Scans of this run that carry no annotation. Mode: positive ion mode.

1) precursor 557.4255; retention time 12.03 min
557.424	100
513.167	8
489.113	8
389.066	9
357.197	8
329.199	9
327.222	12
286.188	8
241.081	9
211.053	8

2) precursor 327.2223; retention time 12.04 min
327.222	100
325.205	22
243.878	17
240.866	8
235.892	8
215.883	8
212.875	7
210.878	18
202.863	8
116.973	8

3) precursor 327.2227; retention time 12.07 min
327.221	100
325.208	12
243.876	10
233.898	11
230.860	17
220.863	13
217.881	13
210.880	15
192.869	8
158.960	8

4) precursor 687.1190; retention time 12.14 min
687.118	100
685.416	33
679.440	15
467.296	9
447.279	10
389.245	10
371.228	9
355.066	10
175.124	10
117.086	9

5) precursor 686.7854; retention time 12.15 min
686.782	100
621.408	9
524.358	10
467.816	8
447.284	10
409.760	9
389.241	8
343.219	9
322.203	7
228.812	7

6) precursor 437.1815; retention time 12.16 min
437.183	100
435.313	11
303.109	13
227.049	11
196.070	9
186.998	9
185.011	9
183.139	8
174.984	11
108.094	10

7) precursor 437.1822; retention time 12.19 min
437.182	100
375.164	10
313.153	12
304.119	11
301.204	13
257.065	12
194.049	11
185.154	12
171.008	10
113.060	10

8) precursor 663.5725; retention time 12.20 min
663.575	100
661.442	8
645.393	5
409.258	5
316.205	5
284.251	5
264.955	7
247.196	8
158.962	5
119.084	6

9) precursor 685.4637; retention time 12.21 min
679.445	90
496.312	100
467.800	71
467.295	76
447.275	61
389.241	61
351.213	99
327.222	65
273.177	67
175.132	86

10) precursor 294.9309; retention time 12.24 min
293.150	9
247.960	25
211.940	18
136.073	9
133.972	24
127.957	8
119.952	38
118.960	13
117.957	81
115.962	100

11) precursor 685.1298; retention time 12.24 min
683.369	62
496.317	69
467.299	63
447.277	100
438.773	56
409.257	82
389.242	61
343.219	76
313.195	76
244.168	73

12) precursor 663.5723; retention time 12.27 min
663.570	100
661.433	13
660.445	18
614.541	10
488.304	9
425.350	9
313.979	9
295.199	9
245.079	10
167.175	9

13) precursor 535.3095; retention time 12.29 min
535.310	100
385.049	11
381.787	19
326.998	13
301.206	30
255.048	13
243.165	11
203.072	14
200.866	11
170.055	14

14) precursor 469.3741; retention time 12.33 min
469.372	100
467.522	12
355.260	5
309.192	5
301.209	7
227.053	7
199.020	6
158.976	5
158.959	5
140.992	5

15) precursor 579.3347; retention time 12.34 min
579.336	100
506.232	10
445.064	10
437.181	10
404.962	9
373.229	16
327.216	9
318.025	10
310.063	10
115.959	10

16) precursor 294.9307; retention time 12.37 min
249.962	9
231.949	10
229.952	14
213.941	10
158.958	11
135.970	12
133.972	19
119.954	18
117.957	55
115.962	100

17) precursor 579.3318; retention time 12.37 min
579.335	100
537.380	12
535.576	11
374.228	11
328.232	12
327.220	17
282.266	11
277.176	10
255.051	15
196.133	11

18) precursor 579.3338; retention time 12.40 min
579.333	100
440.852	15
327.224	48
301.132	16
217.089	12
199.056	13
194.148	12
170.052	14
140.047	13
135.084	15

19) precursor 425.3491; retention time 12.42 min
425.350	100
423.197	7
253.066	7
203.014	8
191.000	8
189.004	8
186.982	8
185.007	12
173.002	6
171.000	6

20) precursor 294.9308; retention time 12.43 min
247.960	11
231.949	8
229.952	14
211.938	11
133.971	15
120.954	8
119.953	14
117.957	89
115.962	100
76.932	9

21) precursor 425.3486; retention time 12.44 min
425.348	100
190.993	8
189.002	13
187.007	9
185.005	11
176.980	12
172.985	9
170.991	13
153.021	9
116.967	10

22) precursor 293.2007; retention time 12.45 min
291.258	23
247.961	15
229.949	32
158.959	16
157.080	12
133.970	18
119.953	56
117.957	92
115.961	100
98.958	14

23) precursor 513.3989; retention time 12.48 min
513.400	100
509.040	6
345.178	9
343.211	7
283.254	8
256.258	12
202.085	6
121.099	6
102.090	17
97.075	7

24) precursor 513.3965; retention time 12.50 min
513.399	100
511.344	6
511.279	6
411.818	5
321.228	5
256.261	5
217.048	5
181.967	5
174.934	7
101.070	5

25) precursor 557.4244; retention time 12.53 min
557.422	100
490.320	10
311.187	9
300.105	9
255.048	9
249.161	10
233.083	9
233.060	9
130.978	10
119.038	9

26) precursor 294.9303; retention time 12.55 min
249.960	9
247.966	7
231.953	12
211.938	13
135.962	7
119.951	34
117.957	64
115.962	100
105.082	7
104.988	7

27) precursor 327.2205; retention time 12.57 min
327.221	100
325.202	10
243.877	15
238.872	10
235.884	13
233.894	25
217.879	14
215.885	21
210.880	10
116.966	12

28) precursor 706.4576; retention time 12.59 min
706.458	100
704.458	12
703.446	11
638.400	11
495.244	16
409.254	14
284.169	10
205.099	19
175.131	14
93.065	10

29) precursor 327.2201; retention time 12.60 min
327.220	100
325.205	14
245.876	12
243.878	13
238.873	13
233.895	24
228.890	13
220.862	14
215.881	18
115.962	21

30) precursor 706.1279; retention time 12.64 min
706.128	100
687.781	10
679.440	16
583.369	10
496.321	14
467.743	11
437.179	12
409.249	23
389.231	11
323.205	11

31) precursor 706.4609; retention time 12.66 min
706.459	100
667.614	8
496.310	12
467.293	11
447.280	12
379.232	9
372.234	8
351.218	8
175.136	8
90.977	8

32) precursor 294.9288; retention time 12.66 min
247.955	17
229.951	27
213.936	14
211.941	15
133.970	21
119.952	20
118.961	22
117.957	99
116.963	13
115.961	100

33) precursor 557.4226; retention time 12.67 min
557.422	100
555.172	10
429.370	8
425.171	8
324.825	9
323.036	8
271.032	8
233.072	9
226.017	8
135.118	9

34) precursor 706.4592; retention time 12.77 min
706.460	100
680.460	5
679.436	7
525.335	6
438.272	9
389.235	5
351.214	11
315.183	6
313.188	5
186.124	5

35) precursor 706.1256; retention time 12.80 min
706.125	100
563.358	5
467.297	7
447.273	8
438.271	8
409.261	6
389.238	7
380.230	9
313.186	7
244.161	6

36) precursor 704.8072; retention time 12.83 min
680.438	57
525.334	43
524.832	56
503.307	45
496.318	53
467.793	46
447.278	100
409.257	78
351.212	49
115.071	50

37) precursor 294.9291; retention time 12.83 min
293.172	9
229.954	17
133.972	8
126.964	13
119.954	21
118.958	13
117.956	61
116.965	9
115.960	100
111.046	10

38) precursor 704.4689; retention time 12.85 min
679.434	53
563.353	75
554.351	55
525.837	64
505.328	81
496.805	65
496.310	100
467.290	61
447.275	77
313.193	52

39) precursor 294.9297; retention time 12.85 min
247.962	13
231.943	6
229.948	20
211.941	11
133.970	22
119.952	12
118.958	8
117.955	55
116.959	8
115.960	100

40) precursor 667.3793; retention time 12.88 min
667.382	100
532.221	10
372.077	10
371.218	10
362.242	13
343.209	19
319.182	11
310.016	11
287.162	9
158.960	11

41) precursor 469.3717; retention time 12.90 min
469.372	100
466.517	7
401.129	6
339.169	7
335.159	4
280.139	4
187.005	5
185.002	7
176.979	4
130.151	4

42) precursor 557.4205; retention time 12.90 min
557.419	100
419.232	8
403.190	8
343.212	9
309.184	8
232.115	9
229.139	8
206.948	8
181.945	8
148.980	8

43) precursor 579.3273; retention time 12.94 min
579.332	100
577.359	12
417.228	11
304.258	10
301.132	15
181.123	10
171.095	10
133.083	11
121.102	12
118.966	15

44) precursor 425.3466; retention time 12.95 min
425.345	100
359.203	11
341.190	9
199.018	9
186.976	9
176.980	9
173.028	9
170.985	10
167.032	9
159.005	10

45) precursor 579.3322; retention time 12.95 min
579.331	100
443.137	12
335.151	11
325.201	11
301.141	14
252.125	11
234.087	11
204.101	12
184.061	12
162.010	14

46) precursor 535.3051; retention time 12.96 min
535.306	100
467.096	14
453.767	16
381.787	19
367.199	15
327.219	39
318.779	20
282.265	36
155.028	14
111.040	14

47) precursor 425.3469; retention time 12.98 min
425.346	100
198.997	14
195.059	13
189.001	18
187.002	18
183.041	13
173.005	11
172.982	13
145.011	12
116.982	12

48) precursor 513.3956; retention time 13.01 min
513.395	100
316.785	6
313.198	7
302.122	6
256.255	11
256.044	6
212.888	6
176.979	6
158.978	7
107.967	8

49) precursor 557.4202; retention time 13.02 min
557.418	100
513.355	8
377.246	8
371.190	8
354.187	9
331.113	8
327.225	12
293.944	7
271.889	7
109.073	11

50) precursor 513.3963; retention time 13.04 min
513.396	100
449.805	6
345.188	6
342.196	6
283.247	7
256.318	7
245.104	5
215.130	6
176.065	5
101.071	6

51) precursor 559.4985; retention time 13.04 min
559.499	100
557.419	65
556.994	10
355.149	9
328.233	12
327.213	13
233.068	12
216.260	7
171.014	8
108.087	10

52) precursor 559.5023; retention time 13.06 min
559.499	100
557.420	91
469.191	10
374.215	17
373.222	13
348.172	8
327.219	12
315.187	8
293.172	8
233.075	15

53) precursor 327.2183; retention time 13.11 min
327.219	100
325.205	16
261.888	13
243.880	12
233.892	14
217.878	11
215.886	10
192.866	22
185.871	10
116.966	13

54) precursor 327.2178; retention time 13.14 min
327.218	100
325.201	12
261.884	11
251.901	12
238.872	10
235.888	10
233.891	18
215.880	16
210.876	10
192.866	15

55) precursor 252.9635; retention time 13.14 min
196.048	11
156.173	12
133.973	17
125.957	14
118.962	11
117.954	56
115.961	100
97.950	12
94.894	12
76.938	16

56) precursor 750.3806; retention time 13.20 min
712.363	21
711.359	50
710.362	55
709.462	7
709.356	100
575.435	4
373.224	5
371.229	4
343.209	4
327.207	5

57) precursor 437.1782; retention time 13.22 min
437.178	100
325.202	8
284.120	8
255.051	8
236.025	8
231.093	7
185.001	9
182.046	7
173.007	10
132.989	9

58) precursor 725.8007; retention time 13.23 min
725.802	100
686.415	33
685.411	62
609.992	17
496.810	20
380.226	17
373.226	25
345.261	17
343.207	19
233.218	16

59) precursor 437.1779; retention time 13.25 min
437.178	100
435.307	27
333.163	15
330.230	12
327.212	13
303.108	16
301.141	19
255.062	13
187.015	19
170.987	13

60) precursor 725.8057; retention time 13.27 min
725.810	100
686.420	16
685.416	39
680.446	12
583.372	15
525.830	12
525.343	16
467.294	25
461.259	11
99.081	12

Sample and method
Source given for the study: environmental samples
Acquired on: maXis
Preparation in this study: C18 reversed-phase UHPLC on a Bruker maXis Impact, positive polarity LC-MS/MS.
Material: bacterial isolate
Setting: cave
Title: Cave Bacteria Metabolic Profiling
Accession: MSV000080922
